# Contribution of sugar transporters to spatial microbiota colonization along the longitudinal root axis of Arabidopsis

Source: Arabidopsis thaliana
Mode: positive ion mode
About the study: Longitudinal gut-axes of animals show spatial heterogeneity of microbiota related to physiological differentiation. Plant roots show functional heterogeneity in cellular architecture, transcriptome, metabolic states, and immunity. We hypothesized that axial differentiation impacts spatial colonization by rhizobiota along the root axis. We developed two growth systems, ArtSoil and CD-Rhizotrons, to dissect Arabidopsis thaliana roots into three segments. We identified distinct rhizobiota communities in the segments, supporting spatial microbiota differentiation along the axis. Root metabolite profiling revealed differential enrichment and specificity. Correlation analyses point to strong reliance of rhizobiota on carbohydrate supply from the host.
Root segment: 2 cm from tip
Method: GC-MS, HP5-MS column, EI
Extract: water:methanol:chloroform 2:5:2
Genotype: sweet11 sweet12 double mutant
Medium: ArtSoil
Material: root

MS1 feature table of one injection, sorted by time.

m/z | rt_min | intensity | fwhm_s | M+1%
86.0 | 7.67 | 1.1e4 | 2 | -
119.1 | 7.67 | 9.6e3 | 2 | -
104.1 | 7.67 | 7.8e3 | 1 | -
100.0 | 7.67 | 6.7e3 | 2 | -
99.0 | 7.67 | 5.1e3 | 1 | -
171.0 | 7.67 | 4.8e3 | 2 | -
116.0 | 7.67 | 4.5e3 | 1 | -
117.0 | 7.67 | 4.1e3 | 2 | -
105.0 | 7.67 | 3.7e3 | 2 | -
61.0 | 7.67 | 3.0e3 | 2 | -
88.1 | 7.67 | 2.9e3 | 2 | -
177.0 | 7.67 | 2.9e3 | 1 | -
189.0 | 7.67 | 2.8e3 | 1 | -
115.0 | 7.67 | 2.4e3 | 2 | -
87.0 | 7.67 | 2.0e3 | 2 | -
120.0 | 7.67 | 2.0e3 | 2 | -
204.0 | 7.67 | 2.0e3 | 1 | -
172.0 | 7.67 | 1.9e3 | 1 | -
173.0 | 7.67 | 1.8e3 | 1 | -
188.0 | 7.67 | 1.5e3 | 1 | -
219.0 | 7.67 | 1.4e3 | 1 | -
162.0 | 7.68 | 3.8e3 | 2 | -
84.0 | 7.68 | 1.4e3 | 2 | -
227.0 | 7.68 | 2.9e3 | 2 | 16
268.0 | 7.68 | 1.3e3 | 2 | -
253.0 | 7.69 | 1.0e4 | 1 | 18
225.0 | 7.69 | 3.7e3 | 1 | 19
237.0 | 7.69 | 2.9e3 | 1 | 22
216.1 | 7.71 | 2.7e3 | 1 | 24
172.0 | 7.71 | 1.3e3 | 1 | -
188.0 | 7.72 | 1.9e3 | 2 | -
210.0 | 7.72 | 1.4e3 | 1 | -
71.1 | 7.73 | 4.7e3 | 2 | -
85.1 | 7.73 | 3.5e3 | 2 | -
113.0 | 7.73 | 1.4e3 | 2 | -
139.0 | 7.76 | 9.1e3 | 2 | -
106.0 | 7.76 | 1.9e3 | 4 | -
140.0 | 7.76 | 3.2e3 | 2 | -
89.0 | 7.76 | 2.1e3 | 2 | -
128.0 | 7.77 | 1.7e3 | 2 | -
145.0 | 7.78 | 1.3e3 | 2 | -
150.0 | 7.79 | 1.8e3 | 7 | -
143.0 | 7.80 | 3.6e3 | 2 | -
181.0 | 7.80 | 7.4e3 | 2 | 12
112.1 | 7.81 | 8.7e3 | 2 | 13
169.0 | 7.82 | 2.8e3 | 1 | -
82.0 | 7.82 | 3.3e3 | 2 | -
71.0 | 7.82 | 2.7e3 | 2 | -
83.0 | 7.82 | 2.6e3 | 2 | -
68.0 | 7.82 | 2.4e3 | 2 | -
109.1 | 7.82 | 1.4e3 | 2 | -
84.0 | 7.82 | 1.4e3 | 3 | -
70.0 | 7.83 | 3.4e3 | 3 | -
67.0 | 7.83 | 2.4e3 | 2 | -
81.0 | 7.83 | 2.1e3 | 2 | -
96.0 | 7.83 | 1.9e3 | 2 | -
95.0 | 7.83 | 1.8e3 | 2 | -
233.0 | 7.84 | 1.3e3 | 1 | -
89.0 | 7.86 | 1.8e3 | 2 | -
131.0 | 7.86 | 1.1e4 | 2 | -
216.1 | 7.86 | 1.7e3 | 1 | -
145.0 | 7.87 | 1.4e3 | 1 | -
214.1 | 7.90 | 1.7e3 | 2 | -
285.1 | 7.92 | 1.0e4 | 1 | 18
72.0 | 7.92 | 9.2e3 | 2 | -
118.0 | 7.92 | 5.8e3 | 1 | -
91.0 | 7.92 | 5.4e3 | 2 | -
116.0 | 7.92 | 4.6e3 | 2 | -
108.0 | 7.92 | 3.9e3 | 1 | -
143.0 | 7.92 | 3.7e3 | 2 | -
63.0 | 7.92 | 3.2e3 | 2 | -
88.0 | 7.92 | 2.7e3 | 1 | -
85.9 | 7.92 | 2.4e3 | 2 | -
95.0 | 7.92 | 2.3e3 | 5 | -
194.9 | 7.92 | 2.0e3 | 1 | 15
200.0 | 7.92 | 1.9e3 | 1 | -
232.0 | 7.92 | 1.9e3 | 1 | -
109.0 | 7.92 | 1.9e3 | 1 | -
121.0 | 7.92 | 1.6e3 | 1 | 17
118.9 | 7.92 | 1.4e3 | 2 | -
198.0 | 7.92 | 2.1e3 | 1 | -
199.0 | 7.92 | 1.6e3 | 3 | -
119.9 | 7.92 | 1.5e3 | 2 | -
132.0 | 7.93 | 6.3e3 | 2 | -
97.0 | 7.93 | 1.7e3 | 2 | -
215.1 | 7.93 | 7.4e3 | 1 | 23
83.0 | 7.93 | 3.5e3 | 1 | -
145.0 | 7.93 | 1.8e3 | 2 | -
173.0 | 7.93 | 1.6e3 | 1 | -
117.0 | 7.96 | 9.0e3 | 2 | -
207.0 | 7.96 | 5.1e3 | 2 | 21
265.0 | 7.96 | 4.1e3 | 1 | 27
191.0 | 7.96 | 1.6e3 | 2 | -
266.9 | 7.96 | 1.3e3 | 2 | 29
249.0 | 7.96 | 2.3e3 | 1 | 24
156.0 | 7.97 | 1.0e4 | 2 | 17
85.0 | 7.98 | 1.4e3 | 2 | -
129.0 | 7.99 | 2.1e3 | 2 | -
86.0 | 7.99 | 2.3e3 | 2 | -
142.0 | 7.99 | 1.3e3 | 2 | -
100.0 | 7.99 | 7.0e3 | 2 | -
128.0 | 7.99 | 2.8e3 | 2 | -
101.0 | 7.99 | 2.1e3 | 2 | -
246.1 | 7.99 | 2.2e3 | 2 | 28
193.0 | 8.03 | 3.5e3 | 2 | -
138.9 | 8.03 | 1.6e3 | 1 | -
189.0 | 8.03 | 1.3e3 | 1 | 21
87.0 | 8.03 | 1.9e3 | 2 | -
105.0 | 8.04 | 2.0e3 | 3 | -
133.0 | 8.04 | 4.9e3 | 2 | -
97.0 | 8.08 | 1.9e3 | 3 | -
98.0 | 8.08 | 1.7e3 | 2 | -
227.1 | 8.08 | 8.6e3 | 1 | 25
212.0 | 8.09 | 2.3e3 | 2 | -
217.0 | 8.09 | 2.4e3 | 1 | -
270.0 | 8.09 | 1.5e3 | 1 | -
211.0 | 8.10 | 8.0e3 | 1 | -
255.0 | 8.10 | 2.4e3 | 2 | -
180.0 | 8.14 | 5.1e3 | 1 | -
322.0 | 8.14 | 1.8e3 | 2 | -
110.0 | 8.15 | 3.1e3 | 2 | -
379.0 | 8.15 | 2.8e3 | 1 | 23
192.9 | 8.16 | 1.3e3 | 2 | -
207.0 | 8.16 | 8.6e3 | 2 | 24
265.0 | 8.16 | 7.9e3 | 1 | 27
249.0 | 8.16 | 4.4e3 | 1 | -
250.9 | 8.16 | 1.9e3 | 1 | 29
117.0 | 8.16 | 3.8e3 | 2 | -
205.0 | 8.16 | 1.8e3 | 1 | -
249.9 | 8.17 | 1.6e3 | 1 | -
66.0 | 8.17 | 8.0e3 | 2 | -
74.0 | 8.17 | 7.6e3 | 2 | -
100.0 | 8.17 | 6.3e3 | 2 | -
87.0 | 8.17 | 4.5e3 | 2 | -
132.0 | 8.17 | 4.2e3 | 2 | -
155.0 | 8.17 | 2.2e3 | 2 | -
64.0 | 8.17 | 1.9e3 | 2 | -
146.1 | 8.18 | 9.2e3 | 2 | -
186.0 | 8.18 | 4.8e3 | 1 | -
135.0 | 8.18 | 3.2e3 | 2 | -
204.1 | 8.18 | 2.8e3 | 2 | -
114.0 | 8.18 | 2.3e3 | 2 | -
157.0 | 8.18 | 2.0e3 | 1 | -
101.0 | 8.18 | 1.9e3 | 2 | -
107.9 | 8.18 | 1.3e3 | 3 | -
187.0 | 8.18 | 1.3e3 | 2 | -
115.0 | 8.18 | 2.3e3 | 2 | -
86.0 | 8.19 | 2.0e3 | 2 | -
174.1 | 8.19 | 8.3e3 | 1 | -
96.0 | 8.20 | 1.8e3 | 2 | -
209.0 | 8.20 | 2.0e3 | 2 | -
221.0 | 8.22 | 2.0e3 | 1 | 26
97.0 | 8.24 | 1.5e3 | 3 | -
144.0 | 8.25 | 2.2e3 | 2 | -
248.0 | 8.26 | 2.5e3 | 2 | 23
88.0 | 8.27 | 2.9e3 | 2 | -
101.9 | 8.27 | 1.4e3 | 2 | -
103.0 | 8.27 | 8.7e3 | 2 | 15
101.0 | 8.27 | 6.9e3 | 2 | -
106.0 | 8.27 | 4.4e3 | 2 | -
89.0 | 8.27 | 3.5e3 | 2 | -
95.0 | 8.27 | 2.2e3 | 2 | -
145.0 | 8.27 | 2.2e3 | 2 | -
87.0 | 8.27 | 1.5e3 | 2 | -
146.0 | 8.27 | 1.5e3 | 8 | -
180.0 | 8.28 | 7.7e3 | 2 | -
191.0 | 8.28 | 3.6e3 | 1 | -
115.0 | 8.28 | 2.6e3 | 2 | -
61.0 | 8.28 | 2.0e3 | 2 | -
100.0 | 8.28 | 5.6e3 | 2 | -
205.0 | 8.28 | 1.9e3 | 2 | -
201.0 | 8.29 | 1.3e3 | 1 | -
211.0 | 8.29 | 1.3e3 | 2 | -
231.0 | 8.31 | 1.9e3 | 1 | 19
98.0 | 8.31 | 1.4e3 | 2 | -
194.0 | 8.32 | 5.4e3 | 1 | 24
228.0 | 8.32 | 2.9e3 | 1 | -
89.4 | 8.32 | 1.4e3 | 2 | -
225.0 | 8.32 | 1.6e3 | 2 | -
336.0 | 8.33 | 1.0e4 | 1 | 19
241.0 | 8.33 | 4.8e3 | 1 | -
210.9 | 8.33 | 2.8e3 | 1 | 17
243.0 | 8.33 | 1.5e3 | 1 | 23
299.0 | 8.33 | 1.3e3 | 25 | -
242.0 | 8.33 | 2.2e3 | 1 | -
227.0 | 8.33 | 2.2e3 | 1 | -
117.0 | 8.36 | 3.7e3 | 2 | -
144.0 | 8.36 | 1.6e3 | 2 | -
217.0 | 8.37 | 3.5e3 | 1 | 23
114.0 | 8.40 | 1.5e3 | 1 | -
209.0 | 8.41 | 1.6e3 | 2 | 22
128.0 | 8.42 | 1.3e3 | 4 | -
190.1 | 8.42 | 6.5e3 | 2 | -
91.0 | 8.42 | 2.9e3 | 2 | -
65.0 | 8.42 | 1.9e3 | 1 | -
191.1 | 8.43 | 1.8e3 | 2 | -
115.0 | 8.43 | 2.1e3 | 4 | -
100.0 | 8.44 | 3.0e3 | 2 | -
114.0 | 8.44 | 1.7e3 | 2 | -
113.0 | 8.44 | 2.5e3 | 2 | -
